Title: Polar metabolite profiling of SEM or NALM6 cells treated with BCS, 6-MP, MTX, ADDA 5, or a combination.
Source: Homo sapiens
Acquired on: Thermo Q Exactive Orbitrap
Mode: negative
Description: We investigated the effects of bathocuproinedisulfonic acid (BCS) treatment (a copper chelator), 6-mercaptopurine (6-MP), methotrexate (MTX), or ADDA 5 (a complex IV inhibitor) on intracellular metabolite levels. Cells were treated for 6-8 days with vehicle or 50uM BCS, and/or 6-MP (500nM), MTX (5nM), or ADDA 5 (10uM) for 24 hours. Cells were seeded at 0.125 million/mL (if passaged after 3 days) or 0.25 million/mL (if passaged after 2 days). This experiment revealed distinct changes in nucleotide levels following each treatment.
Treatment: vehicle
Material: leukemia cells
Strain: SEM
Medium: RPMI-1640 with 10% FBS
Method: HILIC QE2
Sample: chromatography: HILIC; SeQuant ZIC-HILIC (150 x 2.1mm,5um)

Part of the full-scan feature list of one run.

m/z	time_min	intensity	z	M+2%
124.990	6.32	7.3e5	-	-
153.994	6.32	6.9e5	-	-
230.010	6.32	5.8e5	-	-
105.020	6.32	5.6e5	-	-
436.045	6.32	5.5e5	-	-
373.022	6.32	5.4e5	-	-
127.005	6.32	5.4e5	-	-
115.005	6.32	5.3e5	-	-
277.943	6.32	5.2e5	-	-
98.025	6.32	5.0e5	-	-
398.956	6.32	4.9e5	-	-
280.058	6.32	4.7e5	-	-
337.013	6.32	4.6e5	-	-
246.006	6.32	4.5e5	-	-
153.993	6.32	4.3e5	-	-
316.040	6.32	3.8e5	-	-
382.966	6.32	3.7e5	-	-
321.985	6.32	3.6e5	-	-
226.009	6.32	3.2e5	-	-
196.041	6.32	3.0e5	-	-
184.962	6.32	2.9e5	-	-
271.035	6.32	2.8e5	-	-
427.055	6.32	2.8e5	-	-
353.008	6.32	2.8e5	-	-
192.031	6.32	2.7e5	-	-
310.977	6.32	2.6e5	-	-
593.981	6.32	2.5e5	-	-
425.004	6.32	2.5e5	-	-
335.062	6.32	2.5e5	-	-
319.003	6.32	2.4e5	-	-
349.014	6.32	2.4e5	-	-
286.920	6.32	2.3e5	-	-
144.032	6.32	2.2e5	-	-
584.977	6.32	2.2e5	-	-
289.037	6.32	2.1e5	-	-
408.059	6.32	2.1e5	-	-
262.047	6.32	1.9e5	-	-
142.016	6.32	1.9e5	-	-
100.040	6.32	1.9e5	-	-
241.021	6.32	1.8e5	-	-
256.237	6.32	1.6e5	-	-
363.037	6.32	1.5e5	-	-
257.955	6.32	1.5e5	-	-
372.958	6.32	1.5e5	-	-
625.951	6.34	5.7e5	1	-
594.979	6.34	5.5e5	-	-
408.047	6.34	4.3e5	-	-
416.947	6.34	3.3e5	-	-
538.013	6.34	2.2e5	-	-
556.024	6.36	4.4e5	-	-
83.014	6.37	2.1e6	-	-
272.002	6.37	1.9e6	-	-
226.997	6.37	1.8e6	-	-
101.025	6.37	1.4e6	-	-
383.047	6.37	1.2e6	1	-
228.994	6.37	5.6e5	-	-
365.036	6.37	5.4e5	-	-
163.026	6.37	5.1e5	-	-
401.058	6.37	2.5e5	-	-
209.031	6.39	5.4e5	-	-
148.035	6.39	3.2e5	-	-
107.045	6.39	2.4e5	-	-
555.021	6.41	2.1e6	-	-
586.993	6.41	2.0e6	-	-
409.044	6.41	1.8e6	-	-
390.038	6.41	1.1e6	-	-
537.009	6.41	1.0e6	-	-
379.979	6.41	9.8e5	-	-
426.938	6.41	8.2e5	-	-
416.947	6.41	3.5e5	-	-
366.988	6.41	3.2e5	-	-
395.182	6.41	2.3e5	-	-
369.002	6.41	2.3e5	-	-
413.085	6.41	2.1e5	-	-
605.003	6.41	1.9e5	-	-
390.050	6.41	1.7e5	-	-
348.997	6.41	1.4e5	-	-
333.042	6.42	2.2e5	-	-
115.041	6.42	1.9e5	-	-
101.061	6.42	1.5e5	-	-
219.176	6.42	1.5e5	-	-
175.063	6.42	1.4e5	-	-
157.125	6.47	3.5e5	-	-
201.993	6.47	3.2e5	-	-
154.964	6.47	3.1e5	-	-
776.962	6.47	2.9e5	-	-
170.021	6.47	2.2e5	-	-
322.980	6.47	1.8e5	-	-
241.021	6.47	1.7e5	-	-
256.974	6.47	1.6e5	-	-
175.011	6.47	1.5e5	-	-
248.002	6.47	1.4e5	-	-
110.026	6.49	4.3e5	-	-
143.109	6.49	2.9e5	-	-
167.989	6.49	1.3e5	-	-
599.020	6.51	1.7e5	-	-
175.026	6.51	1.7e6	-	-
107.037	6.51	1.2e6	-	-
145.053	6.51	9.4e5	-	-
128.037	6.51	8.7e5	-	-
